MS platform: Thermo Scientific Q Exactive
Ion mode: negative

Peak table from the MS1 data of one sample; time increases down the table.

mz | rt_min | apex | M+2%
544.941 | 17.23 | 3.5e5 | -
631.968 | 17.23 | 3.3e5 | -
652.962 | 17.23 | 2.3e5 | -
469.343 | 17.23 | 2.0e5 | -
223.148 | 17.24 | 8.6e5 | -
361.993 | 17.24 | 3.2e5 | -
511.026 | 17.24 | 2.7e5 | -
860.938 | 17.24 | 2.7e5 | -
139.730 | 17.24 | 2.6e5 | -
696.990 | 17.24 | 1.1e6 | -
674.037 | 17.24 | 5.8e5 | -
756.541 | 17.24 | 3.9e5 | -
480.968 | 17.24 | 3.7e5 | -
897.498 | 17.24 | 3.6e5 | -
967.969 | 17.24 | 3.3e5 | -
529.986 | 17.24 | 3.1e5 | -
778.992 | 17.25 | 8.4e5 | -
386.739 | 17.25 | 4.1e5 | -
755.977 | 17.25 | 3.9e5 | -
554.490 | 17.25 | 3.7e5 | -
616.987 | 17.25 | 3.4e5 | -
769.023 | 17.25 | 3.0e5 | -
810.024 | 17.25 | 2.8e5 | -
829.991 | 17.25 | 2.8e5 | -
280.979 | 17.25 | 6.8e5 | -
699.000 | 17.25 | 5.1e5 | -
583.482 | 17.25 | 3.8e5 | -
488.984 | 17.25 | 2.7e5 | -
142.322 | 17.25 | 2.1e5 | -
635.963 | 17.26 | 6.4e5 | -
845.466 | 17.26 | 2.4e5 | -
78.959 | 17.26 | 1.1e6 | -
131.083 | 17.26 | 7.4e5 | -
222.909 | 17.26 | 3.9e5 | -
763.463 | 17.26 | 2.8e5 | -
304.846 | 17.26 | 2.6e5 | -
792.980 | 17.26 | 2.2e5 | -
874.485 | 17.27 | 4.8e5 | -
570.986 | 17.27 | 2.5e5 | -
886.467 | 17.27 | 2.5e5 | -
